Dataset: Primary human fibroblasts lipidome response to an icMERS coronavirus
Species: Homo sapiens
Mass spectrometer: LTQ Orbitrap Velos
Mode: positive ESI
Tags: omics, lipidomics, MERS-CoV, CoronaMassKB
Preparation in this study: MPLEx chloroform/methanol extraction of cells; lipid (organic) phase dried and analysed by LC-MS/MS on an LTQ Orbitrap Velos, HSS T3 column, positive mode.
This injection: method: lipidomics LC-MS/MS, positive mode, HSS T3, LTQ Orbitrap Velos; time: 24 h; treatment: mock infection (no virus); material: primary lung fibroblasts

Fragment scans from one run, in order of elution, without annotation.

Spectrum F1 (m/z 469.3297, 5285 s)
mz|rel. int.
185.121|4
211.189|4
223.160|5
279.217|4
311.139|4
329.206|100
330.145|9
351.281|4
381.222|4
383.319|4
395.209|4
409.264|29
410.454|8
411.456|9
423.351|6
427.000|3
430.510|4
432.512|3
439.401|5
451.321|78
452.395|57
461.292|5

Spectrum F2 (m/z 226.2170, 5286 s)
mz|rel. int.
94.127|11
98.111|2
100.136|21
113.108|3
127.128|5
141.154|6
152.128|2
155.108|6
156.088|5
166.065|100
169.178|5
180.130|12
181.097|29
184.160|10
185.071|27
192.168|4
194.226|2
198.066|2
198.936|2
208.261|64
209.223|17
210.178|3

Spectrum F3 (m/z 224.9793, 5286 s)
mz|rel. int.
105.034|1
138.001|3
156.012|1
162.001|1
164.923|1
166.958|15
166.978|1
179.027|5
183.113|2
184.968|1
196.966|1
197.039|1
207.976|1
224.979|100

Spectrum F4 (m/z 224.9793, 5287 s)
mz|rel. int.
111.047|4
115.038|3
119.118|8
121.048|5
137.178|7
143.105|6
147.182|3
151.167|4
154.192|4
163.030|6
164.166|4
165.074|21
166.945|7
169.166|13
179.008|100
182.222|4
183.160|20
184.006|34
189.045|12
197.185|18
208.125|10
210.858|8

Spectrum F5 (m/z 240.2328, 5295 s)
mz|rel. int.
68.985|3
86.095|8
108.092|2
123.079|5
125.160|4
140.168|6
153.101|3
155.174|3
165.117|3
167.116|4
179.048|10
180.102|39
180.952|92
181.964|100
195.074|3
196.242|5
197.001|6
198.088|2
200.075|4
212.244|3
222.159|45
223.141|29

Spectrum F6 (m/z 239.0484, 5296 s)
mz|rel. int.
100.956|1
109.127|3
123.066|4
125.164|3
129.169|3
130.152|1
133.053|12
143.119|2
151.175|2
163.123|5
167.052|2
177.123|5
178.145|13
179.071|100
181.141|12
196.188|5
197.191|22
201.837|3
203.142|12
211.246|6
221.183|50
222.220|4

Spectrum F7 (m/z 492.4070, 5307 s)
mz|rel. int.
137.083|7
335.360|7
354.172|10
355.290|10
402.388|6
407.233|25
418.341|9
419.316|7
429.121|10
430.400|6
431.797|20
432.455|20
433.239|19
434.457|16
435.317|15
447.390|64
451.450|8
456.494|12
472.305|6
474.347|100
475.385|67
483.485|8

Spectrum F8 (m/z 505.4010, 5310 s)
mz|rel. int.
155.154|7
343.918|7
368.163|8
371.360|6
379.293|7
411.373|6
417.259|10
427.425|9
443.351|8
445.371|52
446.394|7
447.464|24
457.190|7
458.739|7
459.532|11
461.317|9
462.177|7
463.211|19
469.566|13
486.565|7
487.562|100
496.927|17

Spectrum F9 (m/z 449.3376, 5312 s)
mz|rel. int.
85.107|29
86.114|11
99.128|21
100.071|12
141.159|88
142.161|65
143.148|20
289.168|34
290.240|81
291.255|67
308.369|21
309.361|17
323.973|12
347.419|14
349.366|13
365.281|20
389.277|46
391.409|40
407.254|11
431.439|100
432.389|43
433.274|10

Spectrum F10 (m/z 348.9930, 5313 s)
mz|rel. int.
112.078|28
142.167|29
161.795|28
179.028|45
182.072|31
188.877|27
215.957|28
216.167|31
237.977|33
268.967|25
288.984|100
330.299|27
345.811|31

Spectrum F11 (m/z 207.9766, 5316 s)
mz|rel. int.
92.023|1
117.918|1
125.101|1
148.075|1
166.087|3
176.821|1
190.123|1
207.977|100

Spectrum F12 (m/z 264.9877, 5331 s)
mz|rel. int.
132.139|2
133.142|2
181.024|1
207.003|2
221.993|7
222.977|100
223.978|66
224.979|27
247.973|3
264.987|66

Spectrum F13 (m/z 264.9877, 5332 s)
mz|rel. int.
81.088|4
115.066|3
132.085|53
133.072|100
134.179|12
137.132|14
177.130|6
183.139|6
191.190|9
192.104|2
205.110|11
206.045|10
207.039|10
219.186|4
220.172|6
221.267|2
223.139|10
229.219|3
237.243|6
246.236|9
247.202|73
248.248|7

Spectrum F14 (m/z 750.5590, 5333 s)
mz|rel. int.
183.984|24
184.837|15
266.179|8
364.335|31
387.131|28
390.304|38
425.181|8
554.609|8
565.677|7
609.624|11
626.608|100
628.557|9
630.304|7
648.636|11
687.302|13
690.423|10
692.677|9
704.633|7
714.670|9
715.583|7
716.430|11
732.858|78

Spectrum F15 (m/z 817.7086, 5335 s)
mz|rel. int.
184.046|100
185.127|18
186.108|5
191.167|1
455.431|1
502.505|1
546.554|1
564.754|2
637.667|1
648.268|2
659.779|1
668.834|1
673.040|1
676.674|3
686.544|9
735.942|4
757.899|6
758.818|7
760.148|3
775.857|1
799.870|35
800.686|6

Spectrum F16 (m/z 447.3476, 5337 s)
mz|rel. int.
83.111|1
85.036|25
99.056|18
141.074|78
148.955|9
166.986|1
289.111|100
307.213|37
429.383|3
431.237|3

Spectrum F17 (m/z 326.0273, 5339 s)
mz|rel. int.
222.994|4
223.978|7
224.979|49
248.974|2
266.006|39
266.990|100

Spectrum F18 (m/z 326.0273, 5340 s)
mz|rel. int.
142.824|3
168.073|4
177.166|5
181.143|7
182.066|8
183.079|5
186.959|4
195.203|5
207.198|4
227.202|7
265.991|100
267.082|46
267.983|4
270.210|4
279.213|4
280.203|5
284.182|8
290.345|4
291.208|5
307.190|21
308.223|19
309.230|15

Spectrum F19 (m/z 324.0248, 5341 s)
mz|rel. int.
163.991|11
179.107|35
180.208|12
181.050|6
208.132|13
221.941|7
223.189|16
239.139|9
240.227|10
245.258|8
249.218|8
261.052|7
264.027|100
265.076|69
266.109|17
267.161|9
279.194|8
282.234|10
301.361|7
305.271|67
306.285|71
307.232|35

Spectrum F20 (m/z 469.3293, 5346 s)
mz|rel. int.
111.018|6
196.252|4
213.151|7
281.101|5
329.247|100
330.359|5
339.374|8
351.428|7
355.292|5
384.233|11
387.369|6
391.420|4
392.368|5
395.399|8
408.408|4
409.295|32
410.492|16
411.364|13
427.408|11
450.512|10
451.471|76
460.691|16

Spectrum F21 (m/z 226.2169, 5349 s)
mz|rel. int.
86.115|39
100.100|14
110.949|5
123.038|7
126.050|7
136.133|6
140.086|5
150.146|5
151.090|11
153.177|7
166.108|89
167.148|20
169.052|10
180.113|46
181.052|15
181.935|10
183.121|11
184.155|21
185.044|47
194.087|5
198.149|7
208.154|100

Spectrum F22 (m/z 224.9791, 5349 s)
mz|rel. int.
105.034|1
108.904|1
138.001|3
162.001|2
164.923|1
166.958|15
179.027|4
183.113|2
184.968|1
196.967|1
197.037|1
207.147|1
207.975|1
224.979|100

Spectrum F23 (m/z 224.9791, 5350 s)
mz|rel. int.
98.087|2
105.001|2
111.136|2
124.098|6
125.096|2
127.024|2
141.143|1
149.050|4
151.173|6
155.170|1
165.161|9
169.124|1
179.123|67
181.994|1
183.196|16
184.154|11
197.159|14
202.063|5
207.131|100
208.166|7

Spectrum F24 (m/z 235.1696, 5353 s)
mz|rel. int.
97.023|2
118.092|100
132.148|1
135.118|1
165.136|2
173.100|2
175.193|1
177.123|3
189.244|4
193.126|15
200.010|1
208.263|1
217.248|13

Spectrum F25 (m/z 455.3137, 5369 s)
mz|rel. int.
171.030|13
251.103|11
267.139|10
307.225|14
309.215|12
325.147|21
328.352|9
329.154|13
337.220|11
349.041|11
367.306|11
370.141|19
371.088|16
373.149|9
381.267|27
395.397|61
397.261|38
411.321|11
413.224|10
437.295|100
438.430|92
447.269|17

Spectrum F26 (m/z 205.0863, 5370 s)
mz|rel. int.
95.921|17
107.878|16
108.904|46
123.904|16
162.945|20
162.997|100
180.812|18
205.088|81

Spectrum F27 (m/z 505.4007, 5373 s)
mz|rel. int.
165.195|7
193.200|12
203.161|5
245.138|8
309.908|5
340.302|9
384.100|5
393.406|7
405.136|11
417.476|6
445.504|22
446.279|7
447.320|9
448.109|5
459.463|7
460.351|12
461.305|14
463.177|17
469.873|12
487.552|100
488.574|40
497.183|20

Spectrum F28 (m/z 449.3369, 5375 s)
mz|rel. int.
99.042|17
141.102|56
142.058|31
143.011|9
149.005|8
149.968|6
289.181|39
290.194|68
291.253|58
308.221|25
309.260|20
363.990|10
367.162|9
379.427|7
389.122|18
390.070|7
391.383|17
403.394|9
413.391|8
431.380|100
432.354|9
433.155|21

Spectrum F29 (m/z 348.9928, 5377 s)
mz|rel. int.
111.144|41
112.076|100
202.879|41
205.965|60
207.096|48
288.983|93

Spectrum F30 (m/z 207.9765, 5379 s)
mz|rel. int.
166.087|2
190.159|1
197.812|1
207.977|100

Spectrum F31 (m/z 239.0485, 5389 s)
mz|rel. int.
89.034|3
121.113|2
133.130|21
150.148|1
165.134|3
171.118|1
177.210|8
179.020|100
179.906|3
181.128|6
182.206|4
193.152|15
195.206|8
196.031|4
196.988|30
199.173|2
203.202|6
221.183|55

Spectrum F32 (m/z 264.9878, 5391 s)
mz|rel. int.
132.138|2
133.142|2
205.974|1
207.003|2
221.993|8
222.977|100
223.978|66
224.979|27
247.243|1
247.973|2
264.987|70

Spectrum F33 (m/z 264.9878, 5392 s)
mz|rel. int.
87.090|7
123.153|21
132.152|74
133.150|100
139.100|9
146.133|8
147.114|14
149.096|6
163.958|11
166.175|8
173.200|6
178.880|7
181.083|13
183.075|6
191.237|6
205.090|10
207.266|6
219.154|13
223.202|14
246.195|7
247.227|95
248.100|23

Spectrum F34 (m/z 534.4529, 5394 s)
mz|rel. int.
179.838|7
371.174|8
388.148|6
448.918|12
449.774|5
451.968|15
453.137|16
460.336|6
467.172|7
473.263|13
474.421|25
475.559|10
476.561|10
477.257|14
489.478|6
490.474|8
499.110|17
499.797|5
508.202|5
516.429|100
517.485|31
525.835|7

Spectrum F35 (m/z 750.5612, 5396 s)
mz|rel. int.
184.004|27
184.948|15
307.114|15
364.356|59
387.374|33
390.250|42
466.101|16
479.444|15
552.545|16
604.350|17
626.698|100
627.627|15
652.516|17
662.431|13
663.611|15
665.445|16
670.886|15
690.747|42
692.058|15
692.962|26
732.529|70
733.857|32

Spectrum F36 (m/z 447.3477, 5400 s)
mz|rel. int.
83.106|2
85.087|23
99.038|19
141.056|82
148.977|8
287.772|3
289.121|100
307.215|33
389.132|1
429.331|3
430.377|1
431.248|3

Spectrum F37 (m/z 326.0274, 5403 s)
mz|rel. int.
132.126|3
135.978|3
137.122|2
140.125|6
142.142|4
159.047|4
163.103|2
180.109|3
181.080|4
211.203|5
230.260|3
262.303|5
265.972|100
267.071|29
268.259|9
270.266|4
284.187|14
285.181|5
291.332|5
298.181|5
308.287|40
309.135|18

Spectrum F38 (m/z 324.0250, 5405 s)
mz|rel. int.
139.016|6
179.134|16
180.098|15
182.097|6
187.120|5
203.251|7
209.158|6
210.265|6
236.273|7
251.191|8
260.212|5
263.242|11
264.165|100
265.192|40
266.244|13
267.220|5
272.031|6
281.899|15
283.185|5
289.802|8
306.289|98
307.247|48
